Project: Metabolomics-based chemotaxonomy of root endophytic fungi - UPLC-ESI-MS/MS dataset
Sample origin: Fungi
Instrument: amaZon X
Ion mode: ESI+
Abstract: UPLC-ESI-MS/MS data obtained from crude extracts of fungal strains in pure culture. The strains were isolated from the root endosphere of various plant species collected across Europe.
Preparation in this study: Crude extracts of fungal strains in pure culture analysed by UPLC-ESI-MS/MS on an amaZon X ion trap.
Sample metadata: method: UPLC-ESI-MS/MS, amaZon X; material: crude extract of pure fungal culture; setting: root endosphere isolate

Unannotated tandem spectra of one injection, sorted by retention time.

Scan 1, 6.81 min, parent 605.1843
ions = [(438.813, 10), (454.954, 15), (521.023, 9), (525.025, 10), (541.063, 57), (541.932, 12), (543.058, 9), (558.996, 46), (559.955, 10), (568.969, 23), (585.019, 13), (587.023, 100), (587.968, 29), (589.019, 10)]

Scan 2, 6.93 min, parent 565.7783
ions = [(440.902, 10), (485.010, 7), (502.965, 4), (510.978, 4), (513.072, 8), (527.965, 3), (529.012, 44), (530.047, 18), (531.005, 99), (546.008, 4), (547.025, 89), (548.006, 18), (548.148, 3), (549.034, 100)]

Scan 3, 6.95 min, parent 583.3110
ions = [(422.970, 4), (424.912, 3), (511.060, 4), (512.066, 2), (519.095, 3), (529.027, 74), (530.006, 27), (545.137, 3), (546.997, 100), (547.987, 31), (563.030, 5), (565.034, 64), (566.003, 9)]

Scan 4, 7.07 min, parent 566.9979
ions = [(256.916, 3), (466.890, 3), (503.012, 4), (510.996, 8), (512.020, 3), (512.979, 4), (529.011, 53), (530.002, 15), (531.014, 21), (531.999, 9), (547.029, 100), (548.035, 29), (549.042, 73), (550.056, 14)]

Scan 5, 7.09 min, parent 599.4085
ions = [(374.886, 12), (528.982, 12), (537.035, 7), (545.023, 10), (546.962, 11), (562.998, 100), (564.025, 26), (565.072, 74), (579.027, 46), (580.042, 14), (581.022, 93), (581.892, 21), (582.056, 13), (583.010, 21)]

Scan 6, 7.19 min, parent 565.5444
ions = [(312.924, 2), (422.848, 2), (484.945, 5), (492.915, 2), (510.979, 10), (511.995, 3), (529.008, 67), (530.038, 20), (547.016, 100), (548.025, 24), (549.002, 5)]

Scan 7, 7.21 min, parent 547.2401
ions = [(300.958, 6), (312.878, 4), (380.945, 4), (404.859, 3), (422.875, 6), (482.946, 5), (484.975, 3), (500.950, 5), (505.978, 3), (510.973, 24), (511.951, 4), (526.940, 9), (529.008, 100), (530.007, 30)]

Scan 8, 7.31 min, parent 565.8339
ions = [(440.950, 4), (484.969, 3), (503.095, 3), (511.048, 8), (513.010, 3), (529.045, 58), (530.033, 25), (531.027, 11), (547.037, 100), (548.022, 30), (549.043, 42)]

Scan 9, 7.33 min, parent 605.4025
ions = [(438.911, 9), (454.911, 6), (480.935, 18), (540.987, 46), (542.023, 15), (551.001, 17), (552.070, 7), (559.034, 57), (560.047, 23), (561.075, 6), (568.999, 25), (570.004, 9), (587.017, 100), (588.008, 25)]

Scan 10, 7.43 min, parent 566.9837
ions = [(256.997, 3), (274.970, 2), (292.911, 3), (513.034, 6), (514.023, 2), (529.061, 3), (531.027, 42), (532.024, 12), (547.104, 5), (549.044, 100), (549.995, 23)]

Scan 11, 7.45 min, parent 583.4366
ions = [(511.002, 8), (519.026, 6), (529.034, 42), (530.013, 16), (537.059, 3), (545.052, 4), (547.031, 88), (548.005, 29), (549.041, 3), (563.093, 6), (565.018, 100), (565.602, 3), (566.022, 19), (567.051, 4)]

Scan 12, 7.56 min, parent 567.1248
ions = [(512.994, 5), (529.020, 3), (531.014, 24), (531.995, 8), (547.033, 7), (548.072, 3), (549.043, 100), (550.007, 25)]

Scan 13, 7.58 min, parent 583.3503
ions = [(511.007, 4), (526.996, 5), (529.020, 45), (530.009, 17), (545.038, 14), (546.049, 7), (547.016, 77), (547.997, 21), (549.014, 27), (563.069, 50), (564.017, 16), (565.013, 100), (566.046, 29), (567.029, 11)]

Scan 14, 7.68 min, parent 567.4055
ions = [(513.051, 7), (514.061, 3), (531.048, 64), (532.006, 25), (549.042, 100), (549.982, 33)]

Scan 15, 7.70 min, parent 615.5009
ions = [(267.996, 3), (287.980, 17), (288.964, 3), (305.950, 9), (310.110, 4), (328.052, 2), (397.077, 5), (454.073, 5), (466.079, 7), (571.203, 33), (572.240, 5), (587.230, 3), (597.215, 100), (598.154, 27)]

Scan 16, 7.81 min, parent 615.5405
ions = [(287.932, 17), (305.932, 12), (310.036, 3), (396.984, 4), (454.147, 4), (466.089, 6), (467.173, 3), (510.170, 4), (553.223, 3), (571.197, 26), (572.213, 6), (596.147, 3), (597.184, 100), (598.175, 24)]

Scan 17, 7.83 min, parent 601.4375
ions = [(274.998, 16), (291.908, 13), (439.924, 22), (514.098, 15), (545.863, 12), (548.981, 15), (557.135, 12), (565.042, 18), (573.135, 15), (581.084, 59), (581.827, 14), (582.058, 38), (583.066, 100), (584.113, 25)]

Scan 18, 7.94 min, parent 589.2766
ions = [(277.103, 41), (334.919, 17), (454.866, 26), (464.914, 40), (505.149, 18), (528.911, 22), (544.976, 27), (552.897, 17), (553.505, 18), (569.103, 65), (570.086, 21), (571.018, 100), (571.277, 54), (572.340, 33)]

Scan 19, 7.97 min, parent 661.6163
ions = [(310.090, 29), (338.032, 31), (355.991, 16), (443.111, 18), (556.156, 11), (619.998, 13), (621.022, 40), (623.186, 11), (625.190, 13), (641.185, 13), (642.203, 13), (643.246, 100), (643.909, 7), (644.224, 31)]

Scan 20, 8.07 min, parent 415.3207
ions = [(119.035, 100), (120.081, 5), (127.013, 5), (133.031, 18), (134.051, 4), (171.072, 2), (246.822, 10), (258.895, 6), (276.931, 13), (278.833, 5), (280.028, 3), (294.925, 24), (295.855, 3), (397.046, 18)]

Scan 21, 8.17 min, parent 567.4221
ions = [(513.050, 6), (530.995, 86), (531.986, 32), (549.020, 100), (549.983, 28)]

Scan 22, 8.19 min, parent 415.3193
ions = [(115.009, 10), (119.024, 100), (119.980, 14), (126.986, 7), (132.947, 14), (144.893, 13), (246.920, 16), (248.022, 7), (276.918, 10), (279.213, 8), (294.974, 52), (396.679, 11), (396.968, 15), (397.970, 10)]

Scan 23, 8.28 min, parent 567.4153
ions = [(272.903, 2), (513.023, 7), (531.020, 97), (531.998, 41), (547.060, 2), (549.015, 100), (549.993, 30)]

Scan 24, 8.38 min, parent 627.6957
ions = [(185.011, 12), (271.978, 12), (272.973, 12), (289.987, 40), (338.103, 25), (339.035, 9), (356.064, 9), (498.171, 14), (522.185, 14), (582.169, 25), (599.231, 8), (609.279, 17), (610.227, 100), (611.247, 26)]

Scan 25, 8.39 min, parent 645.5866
ions = [(289.955, 4), (308.011, 2), (310.046, 3), (599.285, 2), (625.293, 11), (626.293, 5), (627.254, 100), (628.260, 32)]

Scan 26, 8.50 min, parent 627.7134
ions = [(185.003, 6), (271.968, 6), (272.956, 10), (289.993, 9), (310.092, 5), (338.084, 25), (356.122, 6), (425.082, 7), (522.205, 13), (582.248, 25), (583.209, 12), (609.305, 11), (610.238, 100), (611.220, 29)]

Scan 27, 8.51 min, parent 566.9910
ions = [(292.945, 2), (440.964, 36), (441.931, 9), (511.075, 2), (512.992, 7), (514.086, 3), (529.015, 16), (530.116, 4), (530.999, 84), (532.003, 23), (547.035, 52), (548.084, 18), (549.024, 100), (549.990, 20)]

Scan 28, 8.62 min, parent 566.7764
ions = [(256.954, 2), (440.949, 6), (512.998, 8), (529.018, 5), (531.003, 91), (531.977, 12), (547.056, 26), (548.066, 7), (549.011, 100), (550.009, 11)]

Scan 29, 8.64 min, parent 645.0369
ions = [(271.980, 2), (289.978, 7), (307.987, 4), (310.102, 3), (338.079, 4), (494.196, 2), (540.134, 4), (583.241, 3), (609.259, 4), (610.169, 2), (625.258, 12), (626.302, 6), (627.268, 100), (628.227, 16)]

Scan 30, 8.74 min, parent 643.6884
ions = [(287.956, 16), (288.918, 3), (305.936, 9), (338.032, 7), (425.047, 4), (482.101, 6), (483.103, 3), (494.173, 3), (538.140, 5), (599.266, 30), (600.291, 11), (615.231, 4), (625.226, 100), (626.213, 36)]

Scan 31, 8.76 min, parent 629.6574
ions = [(273.917, 22), (274.895, 46), (275.930, 15), (291.964, 42), (338.017, 20), (425.031, 28), (496.099, 15), (524.179, 33), (525.216, 13), (542.148, 15), (601.228, 17), (611.249, 97), (612.250, 100), (613.213, 22)]

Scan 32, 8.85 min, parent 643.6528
ions = [(287.949, 12), (288.926, 3), (305.938, 10), (338.036, 4), (425.092, 4), (443.072, 3), (482.123, 6), (494.162, 8), (538.221, 3), (599.270, 32), (600.276, 8), (615.233, 3), (625.255, 100), (626.221, 38)]

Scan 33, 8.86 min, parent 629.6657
ions = [(274.005, 25), (274.982, 47), (292.008, 56), (338.064, 27), (356.113, 20), (425.078, 23), (484.130, 21), (496.188, 16), (524.138, 23), (601.319, 17), (610.255, 26), (611.268, 96), (612.251, 100), (613.213, 20)]

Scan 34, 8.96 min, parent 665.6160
ions = [(196.925, 7), (327.943, 8), (334.933, 7), (360.062, 13), (437.161, 7), (443.069, 9), (504.119, 10), (516.174, 29), (517.209, 9), (534.186, 100), (535.195, 30), (560.140, 14), (621.247, 19), (647.222, 10)]

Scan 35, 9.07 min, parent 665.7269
ions = [(196.947, 7), (327.935, 15), (360.077, 20), (443.075, 7), (504.158, 6), (516.165, 30), (517.153, 10), (534.191, 100), (535.164, 26), (560.153, 11), (607.336, 7), (621.301, 12), (637.259, 7), (647.280, 12)]

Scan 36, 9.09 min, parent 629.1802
ions = [(273.963, 15), (274.946, 28), (291.940, 38), (310.127, 11), (338.071, 26), (356.065, 11), (425.056, 12), (496.139, 11), (524.165, 19), (601.230, 17), (610.234, 36), (611.251, 100), (612.238, 72), (613.207, 23)]

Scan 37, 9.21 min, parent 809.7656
ions = [(292.155, 4), (476.174, 10), (504.159, 23), (505.111, 6), (607.213, 5), (625.245, 8), (648.331, 4), (747.438, 4), (765.415, 32), (766.355, 12), (773.371, 5), (781.359, 4), (791.377, 100), (792.317, 44)]

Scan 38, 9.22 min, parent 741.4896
ions = [(293.930, 3), (410.982, 6), (411.996, 2), (428.886, 8), (492.045, 3), (492.919, 7), (659.097, 45), (660.090, 28), (676.301, 2), (677.057, 100), (677.775, 5), (678.023, 13), (697.377, 3), (723.366, 8)]

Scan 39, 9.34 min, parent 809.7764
ions = [(292.089, 4), (434.973, 3), (476.144, 7), (504.151, 20), (505.215, 4), (625.235, 5), (748.430, 4), (765.426, 30), (766.409, 10), (771.320, 4), (789.422, 8), (790.420, 7), (791.385, 100), (792.361, 35)]

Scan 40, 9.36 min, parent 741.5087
ions = [(611.301, 9), (629.267, 97), (630.231, 11), (659.025, 25), (659.858, 11), (666.093, 14), (677.064, 44), (677.995, 10), (696.275, 20), (697.338, 16), (706.196, 8), (721.145, 7), (723.350, 100), (724.348, 13)]

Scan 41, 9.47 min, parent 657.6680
ions = [(282.973, 5), (287.966, 13), (288.990, 3), (305.937, 11), (324.128, 5), (352.077, 6), (496.140, 5), (497.210, 4), (508.171, 3), (613.272, 27), (614.279, 6), (629.275, 6), (639.277, 100), (640.218, 33)]

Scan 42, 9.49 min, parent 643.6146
ions = [(287.947, 12), (288.927, 5), (305.938, 10), (338.088, 5), (425.066, 4), (482.144, 7), (483.176, 4), (494.096, 6), (599.265, 31), (600.304, 8), (615.385, 8), (623.250, 4), (625.219, 100), (626.237, 40)]

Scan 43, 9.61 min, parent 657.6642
ions = [(250.925, 7), (282.947, 7), (287.960, 26), (352.061, 6), (435.163, 6), (457.108, 6), (508.028, 5), (553.128, 5), (613.270, 25), (614.347, 8), (629.236, 7), (637.339, 4), (639.235, 100), (640.297, 48)]

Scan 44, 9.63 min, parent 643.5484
ions = [(268.953, 4), (287.936, 16), (305.928, 11), (338.126, 5), (356.055, 5), (425.105, 5), (482.122, 6), (494.190, 6), (556.193, 3), (599.263, 29), (600.250, 10), (615.258, 3), (625.235, 100), (626.201, 41)]

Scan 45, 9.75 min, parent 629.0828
ions = [(274.996, 26), (291.958, 52), (333.931, 21), (338.023, 28), (343.984, 16), (356.098, 19), (524.072, 28), (545.021, 14), (582.233, 19), (583.221, 24), (601.258, 15), (610.231, 69), (611.244, 93), (612.211, 100)]

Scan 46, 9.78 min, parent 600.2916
ions = [(174.947, 48), (262.912, 43), (319.743, 37), (338.102, 91), (356.991, 34), (414.994, 37), (425.769, 41), (425.982, 100), (433.960, 48), (580.077, 56), (581.036, 62), (582.108, 55), (582.352, 44), (583.273, 38)]

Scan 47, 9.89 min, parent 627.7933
ions = [(226.155, 24), (267.985, 24), (271.957, 52), (272.922, 21), (289.948, 88), (338.081, 49), (494.123, 36), (556.146, 27), (583.213, 100), (584.264, 25), (599.232, 45), (607.172, 22), (609.252, 40), (610.158, 26)]

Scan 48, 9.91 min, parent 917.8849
ions = [(516.069, 2), (543.058, 3), (561.126, 55), (562.140, 15), (579.151, 100), (580.144, 27), (898.282, 3), (899.490, 15), (900.468, 7)]

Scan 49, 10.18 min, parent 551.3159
ions = [(198.965, 11), (271.010, 12), (286.998, 22), (424.936, 98), (425.933, 33), (426.878, 7), (465.065, 44), (466.118, 7), (479.090, 12), (515.046, 15), (531.015, 100), (531.985, 30), (532.995, 98), (534.009, 36)]

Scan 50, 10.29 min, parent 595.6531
ions = [(215.050, 9), (242.982, 19), (271.060, 17), (314.973, 12), (330.991, 33), (346.949, 16), (374.964, 11), (469.082, 79), (470.064, 16), (471.099, 7), (509.095, 100), (510.138, 33), (523.166, 11), (576.320, 10)]

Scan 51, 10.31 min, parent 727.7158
ions = [(271.075, 12), (286.975, 36), (374.961, 33), (435.055, 13), (463.072, 45), (479.038, 30), (480.083, 12), (507.071, 26), (601.231, 55), (602.233, 17), (641.286, 100), (642.261, 44), (643.186, 9), (709.276, 11)]

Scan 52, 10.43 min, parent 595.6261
ions = [(198.971, 15), (215.020, 12), (227.053, 13), (243.017, 13), (330.999, 50), (332.003, 11), (335.941, 10), (347.009, 10), (374.899, 10), (375.082, 14), (469.053, 100), (470.006, 9), (509.035, 36), (510.077, 12)]

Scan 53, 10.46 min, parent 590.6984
ions = [(254.980, 7), (285.241, 4), (290.958, 7), (291.110, 6), (292.140, 6), (334.839, 4), (378.932, 6), (446.904, 4), (447.071, 7), (485.214, 5), (572.530, 4), (572.842, 11), (573.228, 100), (574.240, 26)]

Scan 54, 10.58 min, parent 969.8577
ions = [(416.242, 4), (533.095, 4), (543.085, 4), (561.110, 67), (562.048, 12), (579.152, 100), (580.182, 20), (665.206, 4), (711.150, 4), (922.229, 4), (950.180, 4), (951.521, 14), (952.480, 9), (967.711, 11)]

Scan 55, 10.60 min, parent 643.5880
ions = [(287.924, 14), (305.936, 12), (338.038, 7), (425.048, 6), (442.950, 20), (459.083, 5), (583.244, 23), (584.221, 8), (585.265, 10), (599.241, 27), (600.325, 7), (625.216, 100), (626.222, 46), (627.336, 14)]

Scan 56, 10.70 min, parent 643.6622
ions = [(242.032, 6), (287.934, 15), (305.890, 6), (337.847, 9), (338.008, 5), (356.183, 8), (414.940, 8), (494.346, 6), (599.289, 36), (623.327, 7), (625.217, 100), (625.335, 15), (626.299, 45), (627.166, 6)]

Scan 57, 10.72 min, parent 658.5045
ions = [(422.208, 23), (567.088, 19), (576.532, 23), (584.256, 55), (585.208, 31), (597.101, 17), (613.032, 24), (636.584, 19), (639.169, 34), (639.893, 19), (640.219, 35), (640.413, 22), (641.313, 100), (642.338, 38)]

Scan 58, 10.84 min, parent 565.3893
ions = [(198.946, 24), (286.992, 15), (425.066, 84), (432.931, 16), (439.111, 23), (451.101, 16), (465.085, 100), (466.002, 30), (481.116, 14), (485.022, 14), (531.052, 22), (539.117, 13), (544.973, 25), (547.064, 15)]

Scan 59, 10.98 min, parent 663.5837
ions = [(317.010, 22), (481.127, 89), (524.903, 23), (533.043, 100), (533.980, 35), (551.078, 63), (552.050, 42), (555.113, 23), (607.314, 63), (627.197, 29), (630.616, 25), (643.207, 68), (645.252, 81), (646.020, 33)]

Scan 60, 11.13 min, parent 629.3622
ions = [(270.898, 25), (274.856, 18), (400.943, 100), (401.897, 16), (506.991, 21), (545.662, 23), (569.268, 43), (570.193, 20), (582.084, 17), (583.991, 19), (609.079, 18), (610.256, 52), (611.288, 30), (612.273, 31)]

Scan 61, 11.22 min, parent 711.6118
ions = [(332.029, 7), (333.020, 13), (433.010, 11), (443.050, 5), (459.124, 5), (597.180, 5), (653.328, 5), (654.180, 5), (655.264, 100), (656.259, 31), (657.267, 7), (667.421, 7), (693.199, 5), (709.496, 6)]

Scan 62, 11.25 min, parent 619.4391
ions = [(455.220, 3), (499.194, 100), (500.185, 31), (501.202, 6), (539.228, 13), (540.256, 2)]

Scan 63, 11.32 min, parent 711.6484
ions = [(434.960, 29), (496.991, 30), (554.334, 35), (587.275, 59), (588.406, 65), (637.192, 43), (653.251, 62), (655.278, 44), (656.204, 29), (657.256, 43), (664.355, 89), (691.273, 45), (692.329, 41), (709.243, 100)]

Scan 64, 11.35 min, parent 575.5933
ions = [(298.366, 55), (301.178, 54), (306.053, 90), (316.022, 59), (337.928, 58), (358.749, 84), (398.178, 58), (408.991, 79), (439.491, 100), (453.235, 85), (455.124, 56), (474.865, 78), (480.928, 56), (530.084, 54)]

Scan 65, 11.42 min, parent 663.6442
ions = [(481.100, 22), (523.393, 24), (543.317, 99), (544.326, 21), (551.253, 100), (552.210, 21), (579.186, 33), (580.625, 21), (581.108, 16), (607.303, 42), (608.324, 17), (621.168, 16), (644.157, 18), (645.259, 20)]

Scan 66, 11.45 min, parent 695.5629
ions = [(218.981, 55), (316.883, 45), (373.084, 57), (401.080, 42), (410.054, 74), (416.943, 100), (544.579, 38), (559.116, 40), (611.316, 42), (639.299, 39), (653.313, 37), (667.364, 44), (677.151, 63), (693.552, 85)]

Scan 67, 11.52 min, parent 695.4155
ions = [(281.151, 83), (327.991, 59), (366.957, 78), (410.991, 74), (439.763, 62), (503.151, 83), (568.959, 64), (647.309, 77), (658.661, 61), (675.235, 95), (676.149, 57), (677.376, 100), (678.756, 78), (693.585, 62)]

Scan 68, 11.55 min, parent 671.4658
ions = [(418.971, 34), (459.051, 100), (471.055, 45), (587.106, 51), (587.926, 41), (589.134, 39), (590.130, 41), (614.608, 24), (615.193, 28), (624.950, 38), (635.193, 27), (651.576, 27), (653.322, 49), (669.441, 36)]

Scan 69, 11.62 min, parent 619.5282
ions = [(601.235, 100), (602.198, 44), (603.224, 10)]

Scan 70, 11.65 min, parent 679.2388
ions = [(328.753, 16), (329.860, 33), (331.046, 16), (462.893, 28), (464.054, 44), (481.170, 24), (551.118, 19), (580.269, 43), (594.836, 20), (595.944, 23), (596.866, 23), (598.178, 57), (599.353, 19), (677.429, 100)]

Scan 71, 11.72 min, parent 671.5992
ions = [(276.928, 3), (291.907, 11), (292.930, 5), (312.901, 6), (382.985, 5), (442.962, 61), (443.939, 9), (461.002, 3), (528.510, 2), (551.148, 2), (611.264, 100), (612.279, 29), (613.296, 5)]

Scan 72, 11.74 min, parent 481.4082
ions = [(226.882, 34), (227.963, 5), (228.912, 17), (254.991, 2), (318.069, 2), (355.061, 100), (356.042, 22), (397.064, 4), (397.999, 5), (398.952, 3)]

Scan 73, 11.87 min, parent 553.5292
ions = [(239.069, 13), (240.091, 13), (244.897, 10), (284.897, 16), (345.187, 22), (418.998, 100), (419.982, 46), (423.087, 12), (506.303, 11), (507.116, 11), (517.169, 15), (531.770, 19), (533.106, 33), (535.171, 20)]

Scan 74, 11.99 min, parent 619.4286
ions = [(339.159, 8), (361.091, 9), (362.047, 6), (485.076, 42), (485.964, 6), (503.210, 6), (536.978, 6), (599.045, 11), (599.322, 15), (601.209, 100), (602.238, 54), (603.092, 9), (603.303, 12), (617.326, 13)]

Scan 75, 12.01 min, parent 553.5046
ions = [(285.045, 8), (313.191, 7), (343.897, 6), (402.970, 6), (418.991, 100), (420.011, 34), (420.935, 9), (450.711, 11), (469.019, 11), (471.906, 9), (496.150, 6), (501.085, 10), (533.182, 10), (536.456, 6)]

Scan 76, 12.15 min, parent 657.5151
ions = [(275.984, 34), (313.191, 47), (440.212, 35), (491.119, 60), (491.690, 40), (492.153, 100), (492.668, 32), (493.159, 53), (573.107, 95), (573.948, 35), (574.768, 24), (575.068, 35), (598.189, 36), (638.034, 25)]

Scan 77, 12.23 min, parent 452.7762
ions = [(172.114, 3), (173.147, 3), (184.110, 4), (310.207, 14), (312.241, 100), (313.205, 22), (314.262, 4)]

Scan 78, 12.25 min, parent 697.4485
ions = [(419.044, 18), (442.863, 21), (468.976, 20), (563.138, 20), (597.439, 27), (612.978, 39), (615.004, 100), (615.890, 52), (637.261, 68), (639.152, 20), (641.367, 21), (649.409, 19), (678.533, 43), (695.489, 23)]

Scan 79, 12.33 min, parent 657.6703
ions = [(261.938, 19), (262.944, 16), (270.877, 10), (400.893, 100), (401.831, 17), (402.897, 9), (492.215, 12), (572.923, 18), (573.109, 13), (574.084, 11), (597.412, 62), (598.330, 20), (599.170, 8), (639.354, 10)]

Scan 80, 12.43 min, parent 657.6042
ions = [(283.085, 46), (306.931, 27), (375.129, 25), (395.053, 33), (418.949, 37), (490.991, 34), (492.115, 49), (572.870, 30), (575.040, 100), (576.050, 35), (597.330, 45), (598.313, 32), (639.171, 62), (641.333, 29)]

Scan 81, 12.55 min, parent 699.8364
ions = [(252.950, 3), (312.935, 5), (331.013, 4), (410.862, 4), (471.013, 80), (472.003, 12), (473.144, 3), (489.015, 3), (583.354, 2), (617.101, 4), (639.322, 100), (640.301, 33), (641.295, 5), (682.569, 14)]

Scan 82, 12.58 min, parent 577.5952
ions = [(326.181, 28), (425.236, 19), (433.030, 19), (448.022, 20), (458.948, 30), (461.084, 29), (493.308, 37), (493.837, 21), (495.048, 100), (495.980, 55), (515.031, 26), (531.065, 32), (559.228, 41), (575.350, 45)]

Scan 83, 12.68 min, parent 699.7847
ions = [(335.941, 8), (436.053, 8), (442.968, 30), (471.045, 64), (472.111, 14), (499.038, 8), (611.266, 30), (617.030, 23), (618.192, 8), (639.331, 100), (640.316, 28), (664.510, 18), (679.473, 9), (682.612, 92)]

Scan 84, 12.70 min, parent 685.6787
ions = [(312.895, 44), (428.962, 18), (541.089, 14), (569.239, 25), (587.257, 56), (588.209, 17), (603.162, 14), (666.631, 100), (667.638, 72), (679.408, 14), (680.487, 14), (681.575, 22), (682.512, 13), (683.540, 16)]

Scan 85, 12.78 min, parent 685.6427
ions = [(282.068, 8), (434.952, 8), (533.173, 19), (557.055, 13), (558.351, 9), (581.454, 8), (597.162, 23), (598.171, 13), (603.145, 11), (665.205, 9), (666.617, 100), (667.688, 44), (668.629, 9), (683.362, 98)]

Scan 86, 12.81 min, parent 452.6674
ions = [(172.053, 6), (184.064, 4), (196.959, 2), (310.259, 11), (312.224, 100), (313.231, 19)]

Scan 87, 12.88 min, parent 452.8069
ions = [(172.110, 6), (184.135, 3), (185.210, 3), (186.833, 3), (310.203, 10), (312.220, 100), (313.262, 14), (338.109, 2), (339.028, 3), (430.209, 4), (436.991, 3)]

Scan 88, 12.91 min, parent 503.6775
ions = [(240.904, 9), (266.141, 8), (338.964, 98), (340.008, 45), (340.924, 16), (349.075, 10), (420.119, 11), (420.978, 100), (422.040, 18), (423.083, 9), (457.063, 20), (484.996, 9), (501.235, 11), (501.560, 8)]

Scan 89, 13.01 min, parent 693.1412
ions = [(284.915, 8), (391.961, 8), (462.195, 9), (519.211, 10), (572.120, 13), (573.609, 8), (579.153, 100), (580.166, 37), (581.242, 13), (610.843, 10), (611.283, 72), (612.195, 65), (613.198, 19), (690.448, 20)]

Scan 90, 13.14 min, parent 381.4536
ions = [(160.021, 16), (179.114, 19), (188.959, 27), (225.083, 21), (280.072, 3), (281.143, 6), (294.998, 100), (311.183, 27)]

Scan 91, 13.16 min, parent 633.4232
ions = [(236.019, 17), (334.094, 31), (336.109, 24), (453.094, 12), (511.228, 14), (549.994, 12), (551.137, 24), (585.051, 35), (587.084, 12), (601.206, 34), (613.430, 16), (614.358, 16), (615.239, 13), (631.392, 100)]
